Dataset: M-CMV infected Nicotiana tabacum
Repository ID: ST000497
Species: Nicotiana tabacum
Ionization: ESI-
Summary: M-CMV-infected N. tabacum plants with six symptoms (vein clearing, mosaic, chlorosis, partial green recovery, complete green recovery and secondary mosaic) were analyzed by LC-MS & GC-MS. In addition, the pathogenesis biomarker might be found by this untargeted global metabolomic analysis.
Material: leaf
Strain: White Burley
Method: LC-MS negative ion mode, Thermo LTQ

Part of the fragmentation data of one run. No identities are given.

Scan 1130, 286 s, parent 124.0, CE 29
59.8 Th, 65; 60.6 Th, 31; 61.7 Th, 1000; 79.7 Th, 959; 90.8 Th, 196; 92.0 Th, 41; 93.0 Th, 85; 94.7 Th, 32; 103.2 Th, 45; 104.2 Th, 142;
104.9 Th, 309; 109.0 Th, 32; 123.8 Th, 902

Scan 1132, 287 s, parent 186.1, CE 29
88.8 Th, 55; 89.8 Th, 120; 90.8 Th, 143; 91.9 Th, 198; 92.9 Th, 225; 94.0 Th, 55; 109.8 Th, 35; 110.7 Th, 56; 111.9 Th, 51; 115.9 Th, 98;
116.9 Th, 165; 121.2 Th, 32; 122.0 Th, 112; 122.8 Th, 127; 123.9 Th, 474; 125.0 Th, 290; 126.0 Th, 43; 134.8 Th, 119; 135.8 Th, 131; 140.0 Th, 32;
140.9 Th, 139; 142.0 Th, 42; 143.0 Th, 31; 146.1 Th, 82; 146.9 Th, 365; 148.0 Th, 388; 149.0 Th, 74; 153.8 Th, 86; 154.9 Th, 64; 155.9 Th, 32;
165.4 Th, 164; 166.0 Th, 296; 167.0 Th, 1000; 167.9 Th, 469; 169.1 Th, 36; 186.0 Th, 73

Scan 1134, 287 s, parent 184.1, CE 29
88.7 Th, 522; 89.9 Th, 148; 90.7 Th, 281; 91.7 Th, 114; 92.8 Th, 97; 107.9 Th, 98; 110.9 Th, 81; 115.0 Th, 212; 116.0 Th, 109; 120.1 Th, 134;
120.9 Th, 344; 121.9 Th, 103; 122.9 Th, 167; 123.9 Th, 79; 127.0 Th, 66; 132.0 Th, 66; 132.8 Th, 75; 133.8 Th, 117; 134.8 Th, 97; 138.8 Th, 312;
139.9 Th, 197; 141.0 Th, 201; 145.1 Th, 78; 145.9 Th, 315; 147.0 Th, 365; 148.1 Th, 78; 152.0 Th, 115; 152.9 Th, 95; 153.8 Th, 225; 154.9 Th, 165;
155.9 Th, 75; 164.8 Th, 703; 166.0 Th, 1000; 167.1 Th, 151; 170.9 Th, 111; 184.1 Th, 73

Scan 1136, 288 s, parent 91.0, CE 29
89.9 Th, 148; 90.9 Th, 1000

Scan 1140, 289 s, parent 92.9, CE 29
72.0 Th, 1; 73.0 Th, 6; 92.8 Th, 1000

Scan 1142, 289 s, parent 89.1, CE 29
59.0 Th, 1000

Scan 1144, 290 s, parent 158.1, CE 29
112.8 Th, 9; 114.9 Th, 19; 139.0 Th, 5; 158.1 Th, 1000

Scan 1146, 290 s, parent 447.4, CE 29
131.0 Th, 78; 142.8 Th, 21; 149.0 Th, 1000; 150.0 Th, 27; 160.9 Th, 130; 178.9 Th, 33; 190.9 Th, 491; 191.9 Th, 34; 225.2 Th, 12; 231.9 Th, 32;
232.9 Th, 602; 234.2 Th, 19; 293.0 Th, 289; 311.1 Th, 52; 315.3 Th, 16; 417.4 Th, 12; 435.0 Th, 26

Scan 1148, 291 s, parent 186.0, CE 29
60.3 Th, 38; 87.8 Th, 33; 88.8 Th, 65; 90.0 Th, 90; 90.9 Th, 116; 92.0 Th, 234; 92.8 Th, 286; 102.9 Th, 37; 103.9 Th, 37; 110.5 Th, 82;
111.6 Th, 39; 114.7 Th, 68; 115.9 Th, 163; 116.9 Th, 148; 121.9 Th, 147; 122.9 Th, 161; 124.0 Th, 435; 124.9 Th, 281; 126.2 Th, 51; 134.8 Th, 40;
135.8 Th, 44; 140.1 Th, 36; 141.0 Th, 203; 145.8 Th, 150; 146.9 Th, 505; 148.0 Th, 444; 148.9 Th, 175; 153.9 Th, 47; 154.9 Th, 127; 156.0 Th, 63;
164.8 Th, 40; 165.9 Th, 341; 166.9 Th, 1000; 168.0 Th, 477; 170.9 Th, 36; 186.0 Th, 67

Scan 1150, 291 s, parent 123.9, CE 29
59.8 Th, 45; 61.8 Th, 1000; 78.5 Th, 71; 79.6 Th, 818; 80.9 Th, 31; 90.8 Th, 243; 91.9 Th, 106; 103.7 Th, 74; 104.8 Th, 260; 108.8 Th, 48;
123.9 Th, 817

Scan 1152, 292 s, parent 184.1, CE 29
68.8 Th, 37; 88.7 Th, 489; 89.8 Th, 88; 90.7 Th, 132; 91.7 Th, 140; 92.9 Th, 114; 103.0 Th, 40; 110.9 Th, 40; 115.0 Th, 130; 116.0 Th, 168;
119.7 Th, 83; 120.6 Th, 244; 121.9 Th, 87; 122.7 Th, 62; 123.8 Th, 135; 132.1 Th, 73; 132.9 Th, 66; 133.9 Th, 51; 138.9 Th, 218; 139.9 Th, 129;
140.9 Th, 242; 145.0 Th, 135; 145.9 Th, 324; 147.0 Th, 215; 148.1 Th, 81; 152.2 Th, 64; 153.0 Th, 117; 154.1 Th, 80; 154.9 Th, 200; 155.8 Th, 60;
156.9 Th, 46; 164.0 Th, 38; 165.1 Th, 580; 165.9 Th, 1000; 166.9 Th, 47; 170.7 Th, 56

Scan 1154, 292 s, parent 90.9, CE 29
60.9 Th, 1; 71.9 Th, 1; 90.7 Th, 1000

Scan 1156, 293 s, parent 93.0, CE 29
59.9 Th, 1; 73.9 Th, 4; 92.8 Th, 1000

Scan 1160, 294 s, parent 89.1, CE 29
74.9 Th, 1; 88.8 Th, 1000

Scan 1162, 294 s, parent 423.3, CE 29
142.9 Th, 10; 158.9 Th, 11; 160.9 Th, 98; 291.2 Th, 1000; 292.1 Th, 148

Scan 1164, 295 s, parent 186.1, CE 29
82.8 Th, 36; 87.7 Th, 43; 88.7 Th, 95; 89.8 Th, 76; 90.8 Th, 199; 91.9 Th, 170; 92.8 Th, 226; 93.8 Th, 33; 104.9 Th, 33; 109.4 Th, 39;
110.9 Th, 95; 115.8 Th, 131; 116.9 Th, 138; 121.8 Th, 81; 122.9 Th, 146; 123.9 Th, 486; 124.9 Th, 250; 125.9 Th, 40; 134.9 Th, 92; 135.8 Th, 48;
140.1 Th, 90; 141.0 Th, 159; 142.1 Th, 35; 145.2 Th, 37; 146.0 Th, 133; 146.9 Th, 415; 147.9 Th, 377; 148.9 Th, 158; 153.9 Th, 115; 155.0 Th, 69;
155.9 Th, 37; 164.9 Th, 61; 166.0 Th, 359; 166.8 Th, 1000; 168.0 Th, 562; 186.0 Th, 92

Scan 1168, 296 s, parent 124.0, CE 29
59.9 Th, 65; 60.6 Th, 46; 61.6 Th, 1000; 79.7 Th, 975; 80.9 Th, 27; 90.6 Th, 151; 91.8 Th, 91; 92.7 Th, 123; 94.9 Th, 38; 96.9 Th, 23;
103.9 Th, 81; 105.0 Th, 232; 106.0 Th, 50; 107.1 Th, 40; 123.9 Th, 808

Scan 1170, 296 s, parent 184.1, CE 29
88.8 Th, 459; 89.8 Th, 115; 90.9 Th, 158; 91.9 Th, 249; 92.8 Th, 176; 109.8 Th, 43; 111.0 Th, 73; 114.2 Th, 88; 115.0 Th, 75; 115.8 Th, 73;
119.8 Th, 150; 120.7 Th, 221; 122.0 Th, 92; 122.9 Th, 228; 123.8 Th, 177; 132.8 Th, 206; 133.7 Th, 121; 136.7 Th, 97; 138.9 Th, 419; 139.9 Th, 138;
141.0 Th, 165; 144.9 Th, 121; 146.0 Th, 210; 147.0 Th, 450; 147.9 Th, 133; 150.8 Th, 62; 151.9 Th, 46; 152.9 Th, 68; 153.9 Th, 192; 155.0 Th, 218;
155.9 Th, 126; 164.0 Th, 153; 164.9 Th, 647; 165.9 Th, 1000; 166.9 Th, 72; 171.0 Th, 70

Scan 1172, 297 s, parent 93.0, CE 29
91.8 Th, 39; 92.8 Th, 1000

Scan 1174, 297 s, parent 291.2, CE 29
84.8 Th, 13; 96.7 Th, 34; 98.7 Th, 24; 100.9 Th, 216; 112.7 Th, 106; 124.9 Th, 13; 128.8 Th, 22; 142.9 Th, 56; 158.9 Th, 86; 160.8 Th, 1000

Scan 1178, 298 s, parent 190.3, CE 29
189.4 Th, 84; 190.2 Th, 1000

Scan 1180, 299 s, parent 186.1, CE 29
87.9 Th, 29; 89.9 Th, 66; 90.8 Th, 150; 91.8 Th, 158; 92.8 Th, 235; 103.9 Th, 36; 110.9 Th, 61; 114.5 Th, 22; 115.8 Th, 144; 116.9 Th, 191;
118.0 Th, 27; 121.9 Th, 126; 122.8 Th, 137; 124.0 Th, 437; 125.0 Th, 233; 127.3 Th, 34; 134.9 Th, 73; 135.8 Th, 67; 140.1 Th, 47; 141.0 Th, 108;
141.9 Th, 26; 143.0 Th, 27; 146.2 Th, 162; 146.9 Th, 335; 148.0 Th, 167; 148.9 Th, 95; 153.0 Th, 23; 153.9 Th, 48; 155.0 Th, 94; 156.1 Th, 41;
158.0 Th, 22; 165.1 Th, 81; 165.8 Th, 369; 166.9 Th, 1000; 167.9 Th, 451; 186.1 Th, 124

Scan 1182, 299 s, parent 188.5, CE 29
56.9 Th, 45; 82.6 Th, 82; 84.0 Th, 32; 86.1 Th, 43; 95.0 Th, 41; 97.1 Th, 62; 98.9 Th, 81; 114.9 Th, 52; 123.2 Th, 25; 124.1 Th, 90;
124.9 Th, 532; 125.9 Th, 104; 127.0 Th, 34; 129.0 Th, 114; 133.0 Th, 41; 139.0 Th, 55; 141.1 Th, 237; 142.1 Th, 32; 143.1 Th, 169; 143.9 Th, 175;
144.9 Th, 70; 146.2 Th, 54; 150.0 Th, 29; 155.7 Th, 92; 156.8 Th, 147; 158.0 Th, 71; 158.8 Th, 50; 160.1 Th, 27; 160.9 Th, 57; 162.8 Th, 465;
168.4 Th, 470; 169.3 Th, 1000; 170.1 Th, 495; 171.0 Th, 312; 172.9 Th, 22; 173.9 Th, 62

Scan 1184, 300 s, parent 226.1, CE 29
179.0 Th, 20; 181.0 Th, 107; 182.1 Th, 20; 182.9 Th, 13; 198.1 Th, 274; 199.2 Th, 46; 208.2 Th, 1000; 209.1 Th, 998; 210.2 Th, 103

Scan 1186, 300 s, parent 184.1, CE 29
68.6 Th, 55; 88.9 Th, 336; 89.7 Th, 79; 90.8 Th, 158; 91.9 Th, 60; 92.8 Th, 97; 107.9 Th, 45; 110.7 Th, 57; 114.9 Th, 53; 115.8 Th, 115;
119.9 Th, 61; 120.8 Th, 177; 121.9 Th, 58; 122.9 Th, 132; 123.9 Th, 197; 132.0 Th, 120; 132.9 Th, 73; 133.9 Th, 69; 139.1 Th, 264; 139.9 Th, 209;
141.0 Th, 152; 144.9 Th, 108; 145.7 Th, 274; 147.0 Th, 268; 147.9 Th, 58; 152.0 Th, 50; 152.9 Th, 57; 154.0 Th, 144; 155.0 Th, 71; 156.2 Th, 44;
163.9 Th, 104; 164.9 Th, 457; 166.0 Th, 1000; 166.9 Th, 77; 170.8 Th, 99; 184.0 Th, 81

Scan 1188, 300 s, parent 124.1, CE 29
59.3 Th, 38; 61.0 Th, 54; 61.7 Th, 1000; 79.1 Th, 173; 79.8 Th, 771; 80.7 Th, 56; 90.8 Th, 266; 92.0 Th, 52; 92.9 Th, 50; 103.8 Th, 93;
104.8 Th, 130; 106.1 Th, 45; 109.1 Th, 11; 123.8 Th, 950

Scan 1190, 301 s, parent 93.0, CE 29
91.9 Th, 39; 92.7 Th, 1000

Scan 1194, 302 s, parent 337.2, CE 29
104.9 Th, 41; 110.9 Th, 20; 123.0 Th, 439; 125.0 Th, 194; 137.0 Th, 32; 140.9 Th, 1000; 194.4 Th, 19; 195.0 Th, 159; 217.1 Th, 35; 275.0 Th, 15;
301.3 Th, 14; 319.2 Th, 302

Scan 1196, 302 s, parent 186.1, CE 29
73.0 Th, 22; 88.9 Th, 64; 90.0 Th, 101; 90.7 Th, 177; 91.8 Th, 216; 92.8 Th, 160; 103.0 Th, 26; 103.9 Th, 26; 109.7 Th, 19; 110.8 Th, 32;
111.8 Th, 36; 115.9 Th, 115; 116.9 Th, 107; 120.9 Th, 41; 121.9 Th, 147; 122.9 Th, 100; 123.9 Th, 304; 124.9 Th, 230; 133.9 Th, 42; 135.0 Th, 72;
135.9 Th, 55; 140.8 Th, 151; 141.8 Th, 31; 145.9 Th, 108; 146.9 Th, 373; 147.9 Th, 384; 149.0 Th, 89; 152.8 Th, 40; 154.0 Th, 67; 154.9 Th, 134;
156.0 Th, 22; 164.9 Th, 41; 165.9 Th, 300; 167.1 Th, 1000; 168.0 Th, 385; 186.2 Th, 83

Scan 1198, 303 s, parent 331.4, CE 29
313.3 Th, 1000; 314.4 Th, 233; 331.3 Th, 339

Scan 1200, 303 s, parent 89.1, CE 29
88.0 Th, 107; 88.7 Th, 1000

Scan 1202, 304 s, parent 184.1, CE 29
68.6 Th, 119; 87.7 Th, 41; 88.9 Th, 447; 89.7 Th, 124; 90.7 Th, 178; 91.9 Th, 174; 92.8 Th, 175; 114.8 Th, 168; 115.9 Th, 123; 119.7 Th, 159;
120.9 Th, 317; 121.8 Th, 105; 122.9 Th, 104; 123.9 Th, 216; 132.4 Th, 165; 133.2 Th, 141; 134.8 Th, 70; 135.9 Th, 78; 137.1 Th, 75; 139.0 Th, 257;
139.9 Th, 108; 140.9 Th, 149; 145.1 Th, 154; 145.9 Th, 298; 147.0 Th, 196; 148.0 Th, 163; 152.8 Th, 197; 153.9 Th, 91; 155.0 Th, 94; 155.9 Th, 84;
156.9 Th, 60; 163.9 Th, 82; 164.8 Th, 590; 165.9 Th, 1000; 166.9 Th, 64; 170.8 Th, 45

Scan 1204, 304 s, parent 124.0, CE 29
60.0 Th, 24; 61.6 Th, 750; 79.5 Th, 709; 87.0 Th, 11; 90.8 Th, 154; 91.8 Th, 50; 96.9 Th, 32; 103.9 Th, 31; 105.0 Th, 166; 105.8 Th, 92;
121.0 Th, 9; 123.9 Th, 1000

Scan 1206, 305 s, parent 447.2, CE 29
148.8 Th, 107; 158.8 Th, 44; 179.0 Th, 29; 240.8 Th, 25; 267.1 Th, 25; 314.3 Th, 6; 347.2 Th, 114; 348.1 Th, 20; 367.2 Th, 14; 417.1 Th, 245;
418.2 Th, 47; 429.3 Th, 6; 431.1 Th, 14; 432.2 Th, 40; 433.2 Th, 15; 447.1 Th, 1000

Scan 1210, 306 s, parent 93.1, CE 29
61.9 Th, 2; 71.9 Th, 1; 92.8 Th, 1000

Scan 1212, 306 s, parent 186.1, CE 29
71.6 Th, 54; 88.8 Th, 83; 89.8 Th, 122; 90.8 Th, 259; 91.8 Th, 438; 92.9 Th, 225; 103.9 Th, 78; 110.1 Th, 39; 110.9 Th, 100; 111.8 Th, 52;
114.9 Th, 52; 115.8 Th, 187; 116.8 Th, 135; 121.0 Th, 59; 121.8 Th, 120; 122.9 Th, 132; 123.9 Th, 631; 124.9 Th, 381; 125.9 Th, 49; 134.9 Th, 108;
135.8 Th, 70; 140.0 Th, 41; 141.0 Th, 256; 142.0 Th, 55; 145.8 Th, 193; 146.9 Th, 471; 147.9 Th, 531; 148.9 Th, 178; 153.9 Th, 56; 155.0 Th, 161;
155.9 Th, 57; 164.8 Th, 41; 166.0 Th, 604; 166.8 Th, 1000; 167.9 Th, 592; 186.0 Th, 121

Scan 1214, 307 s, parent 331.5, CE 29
313.4 Th, 1000; 314.3 Th, 193; 331.3 Th, 299

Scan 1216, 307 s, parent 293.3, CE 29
171.1 Th, 258; 185.1 Th, 77; 186.1 Th, 25; 197.1 Th, 20; 221.2 Th, 14; 231.2 Th, 16; 235.3 Th, 10; 236.2 Th, 39; 249.2 Th, 13; 274.0 Th, 21;
275.1 Th, 1000; 276.2 Th, 14

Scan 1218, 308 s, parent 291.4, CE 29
121.0 Th, 16; 122.9 Th, 13; 124.9 Th, 44; 127.1 Th, 25; 138.9 Th, 35; 141.0 Th, 26; 146.9 Th, 27; 160.9 Th, 14; 164.9 Th, 12; 171.1 Th, 94;
185.0 Th, 1000; 186.1 Th, 98; 193.0 Th, 77; 196.9 Th, 118; 198.1 Th, 21; 199.1 Th, 42; 209.1 Th, 51; 211.1 Th, 15; 213.1 Th, 30; 219.1 Th, 25;
223.1 Th, 26; 245.1 Th, 26; 246.1 Th, 14; 247.0 Th, 305; 248.0 Th, 56; 255.3 Th, 19; 261.1 Th, 13; 263.1 Th, 14; 271.2 Th, 16; 273.2 Th, 480;
274.2 Th, 77; 275.2 Th, 35; 289.3 Th, 53

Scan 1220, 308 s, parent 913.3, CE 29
255.2 Th, 25; 269.3 Th, 10; 277.2 Th, 221; 287.1 Th, 50; 301.3 Th, 26; 305.1 Th, 45; 319.3 Th, 24; 361.1 Th, 53; 379.2 Th, 1000; 397.2 Th, 528;
415.2 Th, 77; 525.2 Th, 28; 543.3 Th, 40; 565.3 Th, 30; 635.2 Th, 896; 653.2 Th, 326; 656.8 Th, 105; 657.4 Th, 740; 674.8 Th, 77; 675.4 Th, 279;
836.7 Th, 18; 837.7 Th, 18
